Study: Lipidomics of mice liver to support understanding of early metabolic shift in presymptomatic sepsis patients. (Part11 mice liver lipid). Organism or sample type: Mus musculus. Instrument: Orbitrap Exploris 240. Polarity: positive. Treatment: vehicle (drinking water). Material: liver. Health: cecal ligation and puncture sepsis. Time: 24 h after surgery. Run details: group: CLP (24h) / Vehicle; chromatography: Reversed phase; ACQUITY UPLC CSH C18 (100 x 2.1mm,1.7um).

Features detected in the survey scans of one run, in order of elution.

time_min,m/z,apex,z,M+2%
3.11,370.368,1.6e5,-,-
3.11,426.343,1.3e5,-,-
3.13,591.462,3.3e5,1,-
3.13,613.444,2.3e5,1,-
3.13,284.295,1.5e5,-,-
3.13,518.369,1.4e5,-,-
3.13,1034.677,1.3e5,1,-
3.14,741.582,1.3e6,1,13
3.14,746.595,1.3e6,-,-
3.14,791.547,8.7e5,1,34
3.14,397.272,8.0e5,1,-
3.14,853.539,7.4e5,1,18
3.14,371.241,7.1e5,1,-
3.14,557.443,6.9e5,-,-
3.14,427.291,4.5e5,1,-
3.14,785.599,4.1e5,1,38
3.14,768.579,3.4e5,-,-
3.14,236.168,3.0e5,-,-
3.14,875.520,2.7e5,1,-
3.14,848.517,2.7e5,1,-
3.14,768.652,2.6e5,-,-
3.14,785.547,2.6e5,1,-
3.14,331.248,2.5e5,1,-
3.14,760.647,2.1e5,-,-
3.14,931.534,2.1e5,1,-
3.14,512.416,2.1e5,1,-
3.14,654.332,2.0e5,1,-
3.14,627.424,1.8e5,1,-
3.14,607.457,1.7e5,-,-
3.14,572.437,1.5e5,-,-
3.14,760.463,1.5e5,-,-
3.14,838.561,1.5e5,-,-
3.14,859.537,1.3e5,1,92
3.14,470.368,1.3e5,-,-
3.14,553.408,1.3e5,-,-
3.15,511.256,1.3e6,1,-
3.15,770.535,5.0e5,1,-
3.15,429.279,4.5e5,1,-
3.15,527.220,3.6e5,1,-
3.15,818.567,3.2e5,1,-
3.15,718.501,3.0e5,1,-
3.15,825.535,3.0e5,1,-
3.15,762.569,2.7e5,-,-
3.15,780.517,2.7e5,1,-
3.15,869.561,2.5e5,1,-
3.15,376.342,2.3e5,-,-
3.15,707.599,1.9e5,1,-
3.15,725.610,1.8e5,-,-
3.15,871.540,1.8e5,1,-
3.15,203.086,1.8e5,-,-
3.15,593.442,1.5e5,2,-
3.15,338.342,1.5e5,-,-
3.15,203.081,1.5e5,-,-
3.15,461.241,1.4e5,-,-
3.15,921.507,1.4e5,-,-
3.15,984.723,1.3e5,-,-
3.16,769.672,3.9e5,-,-
3.16,847.515,2.6e5,-,-
3.16,429.297,2.3e5,-,-
3.16,465.249,2.0e5,-,-
3.16,1006.719,1.8e5,1,29
3.16,424.363,1.7e5,-,-
3.16,573.226,1.6e5,-,-
3.16,408.323,1.5e5,-,-
3.16,629.439,1.3e5,1,-
3.16,283.175,1.2e5,-,-
3.17,784.684,5.3e5,1,12
3.17,797.702,4.5e5,-,-
3.17,579.244,2.5e5,-,-
3.17,501.227,2.4e5,1,48
3.17,595.208,2.4e5,-,-
3.17,350.254,2.1e5,-,-
3.17,533.238,1.6e5,-,-
3.17,495.230,1.5e5,-,-
3.17,716.437,1.4e5,-,-
3.18,480.405,8.7e5,1,-
3.18,424.342,5.4e5,1,-
3.18,452.373,4.0e5,1,-
3.18,710.395,1.6e5,-,-
3.18,336.326,1.4e5,-,-
3.18,466.390,1.3e5,-,-
3.19,614.143,1.1e6,1,42
3.19,571.430,1.4e5,-,-
3.20,772.464,1.5e5,1,-
3.22,550.236,7.4e5,1,30
3.22,429.089,4.3e5,1,23
3.22,505.177,2.1e5,-,-
3.22,449.115,1.8e5,-,-
3.22,528.411,1.6e5,-,-
3.22,564.251,1.3e5,-,-
3.22,549.416,1.3e5,2,-
3.23,658.202,1.4e5,-,-
3.25,391.284,2.0e5,1,-
3.25,464.374,1.6e5,1,-
3.25,484.384,1.5e5,-,-
3.25,413.266,1.4e5,1,-
3.26,519.139,1.1e6,1,29
3.26,582.207,9.2e5,1,34
3.26,559.131,4.6e5,1,41
3.26,575.105,4.5e5,1,38
3.26,503.108,3.9e5,1,28
3.26,447.099,3.7e5,1,23
3.26,596.223,3.2e5,-,-
3.26,597.224,2.1e5,1,-
3.26,537.148,1.3e5,-,-
3.26,527.403,1.3e5,-,-
3.27,524.130,3.5e5,1,30
3.27,507.103,1.9e5,1,34
3.27,540.447,1.6e5,-,-
3.27,779.212,1.5e5,1,-
3.27,616.463,1.4e5,-,-
3.28,656.226,5.1e5,1,36
3.28,521.117,3.0e5,1,26
3.28,611.168,2.7e5,1,47
3.28,568.192,2.5e5,1,37
3.28,778.210,1.7e5,-,-
3.28,614.484,1.5e5,-,-
3.31,430.389,7.1e5,1,-
3.31,259.190,6.8e5,1,-
3.31,241.180,1.4e5,-,-
3.32,444.405,1.2e6,1,5
3.32,409.272,6.4e5,1,-
3.32,414.358,1.5e5,-,-
3.33,593.158,1.5e5,1,-
3.39,452.446,2.0e5,1,-
3.40,340.284,1.5e5,2,-
3.42,297.082,3.7e5,-,-
3.42,355.070,2.9e5,1,15
3.42,299.062,2.0e5,1,-
3.42,506.209,1.3e5,1,-
3.44,656.226,4.6e5,1,27
3.44,593.158,3.4e5,1,29
3.44,431.068,2.6e5,1,22
3.44,482.405,2.2e5,-,-
3.44,670.242,1.7e5,-,-
3.44,633.148,1.7e5,1,-
3.44,684.257,1.3e5,1,-
3.45,538.145,6.2e5,1,32
3.45,521.118,2.4e5,-,-
3.45,630.174,2.4e5,-,-
3.45,658.203,2.1e5,1,51
3.45,631.171,1.8e5,-,-
3.45,649.123,1.5e5,1,-
3.45,632.170,1.4e5,1,-
3.46,490.426,1.3e5,1,-
3.53,282.905,2.8e5,-,-
3.53,411.344,1.4e5,1,-
3.54,473.318,4.2e5,1,-
3.55,368.425,1.3e6,1,4
3.55,546.407,5.7e5,1,-
3.55,518.375,1.8e5,-,-
3.55,361.366,1.3e5,-,-
3.56,299.062,3.1e5,1,18
3.56,580.192,2.1e5,1,33
3.56,503.108,1.3e5,-,-
3.56,559.074,1.3e5,-,-
3.57,566.176,8.5e5,1,36
3.57,584.451,1.3e5,-,-
3.58,701.527,1.6e5,-,-
3.59,288.922,2.9e5,-,-
3.59,645.434,2.8e5,1,-
3.60,478.178,3.0e5,1,25
3.60,355.070,2.7e5,1,17
3.60,640.479,2.2e5,1,-
3.63,362.298,1.0e6,2,-
3.63,484.436,2.3e5,1,-
3.65,510.452,2.0e5,1,-
3.65,562.402,1.7e5,1,-
3.66,839.563,1.4e5,1,-
3.67,407.316,2.2e5,1,-
3.68,504.360,8.9e5,1,7
3.68,459.302,8.4e5,1,-
3.68,476.329,8.2e5,1,-
3.68,518.376,4.1e5,-,-
3.68,696.541,1.4e5,-,-
3.68,497.258,1.3e5,-,-
3.71,790.558,8.5e5,-,-
3.74,429.089,1.3e6,-,-
3.74,225.043,9.0e5,-,-
3.74,227.450,8.5e5,-,-
3.74,214.918,5.6e5,-,-
3.74,359.029,5.3e5,-,-
3.75,388.394,1.3e6,-,-
3.75,299.062,1.2e6,-,-
3.75,656.227,1.1e6,1,-
3.78,521.118,4.2e5,-,-
3.78,526.432,3.2e5,-,-
3.79,389.397,3.1e5,-,-
3.79,222.112,1.8e5,-,-
3.79,672.241,1.7e5,-,-
3.80,640.479,3.7e5,-,-
3.80,791.562,2.5e5,-,-
3.81,696.541,2.5e5,1,-
3.81,468.390,1.5e5,-,-
3.81,892.542,1.3e5,-,-
3.82,572.421,4.4e5,-,-
3.82,354.409,4.0e5,1,-
3.82,544.391,1.9e5,1,-
3.82,669.514,1.3e5,-,-
3.83,499.334,2.5e5,1,-
3.84,814.559,1.8e5,1,-
3.89,774.563,1.4e5,1,27
3.90,340.394,9.5e5,1,-
3.91,675.676,3.7e5,1,8
3.91,360.324,3.5e5,1,-
3.91,376.298,1.5e5,1,-
3.92,624.520,4.7e5,1,10
3.92,596.488,2.6e5,1,-
3.92,860.544,2.3e5,1,18
3.92,407.316,2.0e5,1,-
3.92,573.412,1.4e5,-,-
3.94,688.162,9.9e5,1,50
3.94,638.463,1.7e5,1,-
3.96,666.495,1.3e5,1,-
4.01,371.240,2.4e5,1,-
4.01,236.168,1.4e5,-,-
4.02,732.222,3.0e5,1,55
4.02,586.439,2.2e5,-,-
4.02,822.147,2.0e5,1,60
4.02,513.349,1.7e5,1,-
4.02,669.154,1.6e5,1,44
4.02,760.256,1.3e5,-,-
4.03,682.487,1.4e5,1,-
4.03,710.521,1.3e5,1,-
4.04,836.544,5.8e5,1,-
4.05,398.399,1.5e5,1,-
4.05,538.182,1.3e5,1,43
4.08,852.230,1.4e5,1,73
4.10,606.476,1.4e5,1,-
4.11,667.177,1.4e6,1,44
4.11,730.245,5.1e5,1,53
4.11,595.137,3.1e5,-,-
4.11,312.326,3.1e5,1,-
4.11,596.139,2.2e5,1,-
4.11,505.086,1.6e5,1,29
4.11,723.144,1.3e5,1,45
4.12,568.458,3.5e5,1,-
4.12,624.520,3.0e5,1,-
4.13,503.108,1.4e5,-,-
4.13,779.251,1.3e5,-,-
4.13,299.062,1.3e5,-,-
4.14,624.255,1.0e6,1,37
4.14,617.152,1.6e5,1,-
4.14,656.226,1.5e5,1,48
4.15,638.271,2.1e5,1,37
4.15,440.358,1.5e5,-,-
4.16,503.887,1.4e6,2,-
4.16,1006.768,3.8e5,1,21
4.16,336.260,1.8e5,3,-
4.16,822.147,1.7e5,1,71
4.16,934.639,1.3e5,1,-
4.19,642.211,2.7e5,1,47
4.24,730.245,2.2e5,1,-
4.29,538.182,1.3e5,1,29
4.33,726.530,7.7e5,1,16
4.33,670.468,6.4e5,1,13
4.34,698.498,3.2e5,1,-
4.35,822.147,1.9e5,1,66
4.35,818.240,1.6e5,1,57
4.35,666.495,1.6e5,1,-
4.35,822.565,1.3e5,1,28
4.38,727.143,1.5e5,1,53
4.39,790.212,1.1e6,1,60
4.39,503.887,5.0e5,2,-
4.39,783.110,3.7e5,1,54
4.39,804.227,3.1e5,1,53
4.40,730.245,2.3e5,1,-
4.40,1006.770,1.7e5,1,21
4.41,667.176,2.3e5,1,41
4.41,496.473,1.3e5,1,-
4.44,371.101,1.0e6,1,17
4.44,445.120,4.1e5,1,29
4.45,355.070,1.3e5,1,-
4.46,580.228,3.7e5,1,37
4.48,422.399,5.4e5,1,-
4.48,828.565,2.0e5,-,-
4.48,815.568,1.5e5,1,-
4.49,842.579,2.2e5,-,-
4.49,806.507,2.1e5,1,-
4.49,827.567,1.7e5,-,-
4.49,620.492,1.2e5,1,-
4.50,843.600,8.5e5,1,16
4.50,857.615,5.7e5,1,22
4.51,557.456,2.4e5,1,-
4.52,288.922,3.3e5,-,-
4.53,852.554,1.8e5,1,-
4.54,751.619,9.1e5,1,13
4.54,376.313,9.1e5,2,-
4.54,640.195,5.4e5,1,42
4.54,823.604,2.2e5,1,20
4.54,836.958,1.9e5,-,-
4.55,595.137,7.6e5,1,40
4.55,694.525,2.2e5,1,16
4.55,299.062,1.5e5,-,-
4.55,412.306,1.3e5,2,-
4.57,778.539,1.3e5,1,-
4.57,817.945,1.2e5,-,-
4.59,554.442,1.4e6,1,12
4.69,638.463,1.5e5,-,-
4.69,666.494,1.4e5,-,-
4.73,828.554,1.3e6,1,-
4.73,445.120,1.2e6,-,-
4.73,371.101,1.1e6,-,-
4.73,225.043,5.4e5,-,-
4.73,519.139,5.2e5,-,-
4.74,803.244,1.3e6,-,-
4.74,778.156,1.1e6,-,-
4.74,299.062,1.0e6,-,-
4.74,446.121,7.5e5,-,-
4.74,227.451,6.0e5,-,-
4.74,429.089,5.4e5,-,-
4.74,223.064,5.4e5,-,-
4.74,503.107,5.4e5,-,-
4.74,282.905,4.3e5,-,-
4.74,285.010,4.0e5,-,-
4.75,300.145,5.9e5,-,-
4.75,227.447,5.5e5,-,-
4.76,355.070,9.7e5,-,-
4.76,359.028,6.1e5,-,-
4.76,268.978,4.9e5,-,-
4.76,297.082,4.6e5,-,-
4.76,389.112,4.5e5,-,-
4.79,698.499,1.1e6,-,-
4.80,288.922,4.3e5,-,-
4.80,702.214,4.2e5,1,-
4.80,856.306,3.3e5,-,-
4.81,558.422,1.6e5,-,-
4.82,628.195,1.3e5,-,-
4.83,838.559,5.0e5,1,-
4.84,554.196,3.2e5,1,-
4.84,875.987,1.2e5,-,-
4.85,751.619,8.2e5,1,13
4.85,376.314,5.4e5,2,-
4.85,818.590,1.8e5,1,-
4.88,608.463,1.3e5,-,-
4.89,818.239,1.4e5,1,55
4.91,555.441,1.4e5,-,-
4.92,745.154,3.5e5,1,60
4.92,783.110,3.3e5,1,63
4.92,804.225,2.6e5,1,50
4.92,895.000,1.2e5,-,-
4.94,836.199,3.2e5,1,66
4.95,645.476,3.4e5,2,-
4.95,662.536,1.6e5,1,-
4.96,606.473,1.3e5,1,-
4.97,430.653,1.5e5,3,-
4.99,754.538,7.7e5,1,16
4.99,519.139,2.6e5,1,26
5.02,878.569,1.0e6,1,17
5.03,786.507,2.6e5,1,-
5.08,469.365,3.9e5,-,-
5.09,429.373,4.4e5,1,12
5.09,470.369,2.1e5,1,-
5.09,448.391,1.6e5,1,-
5.14,535.170,1.7e5,1,36
5.17,900.559,3.8e5,1,20
5.18,788.543,5.1e5,1,-
5.18,926.249,1.3e5,1,66
5.23,627.424,1.6e5,1,-
5.24,686.182,7.4e5,1,48
5.24,678.532,3.4e5,1,15
5.24,669.155,2.6e5,1,48
5.25,802.536,3.0e5,1,-
5.25,714.215,1.7e5,1,39
5.27,895.334,1.3e5,-,-
5.28,804.226,8.6e5,1,59
5.28,783.110,6.9e5,1,64
5.28,767.135,5.9e5,1,53
5.28,818.241,3.4e5,-,-
5.28,645.475,1.4e5,2,-
5.28,914.347,1.3e5,-,-
5.29,819.242,3.0e5,1,40
5.29,613.201,1.4e5,-,-
5.30,701.559,1.9e5,1,-
5.31,445.120,3.1e5,1,31
5.32,462.147,6.1e5,1,23
5.32,612.200,1.9e5,-,-
5.32,790.557,1.5e5,1,44
5.34,830.494,2.9e5,1,-
5.34,846.460,1.7e5,-,-
5.35,826.535,2.2e5,-,-
5.35,426.431,1.3e5,-,-
5.36,836.523,1.2e5,1,-
5.39,762.507,4.5e5,1,16
5.39,611.365,1.9e5,-,-
5.40,698.274,1.2e6,1,45
5.40,912.197,5.2e5,1,76
5.40,684.454,3.2e5,1,-
5.40,940.228,2.2e5,1,78
5.40,355.070,2.1e5,1,-
5.40,690.268,1.7e5,2,-
5.40,705.029,1.6e5,2,-
5.41,593.158,6.8e5,1,40
5.41,726.304,2.0e5,1,48
5.41,712.291,1.8e5,1,43
5.41,691.171,1.3e5,1,78
5.42,704.778,1.3e5,-,-
5.44,704.521,2.3e5,1,-
5.44,232.928,1.4e5,-,-
5.45,716.229,2.8e5,1,46
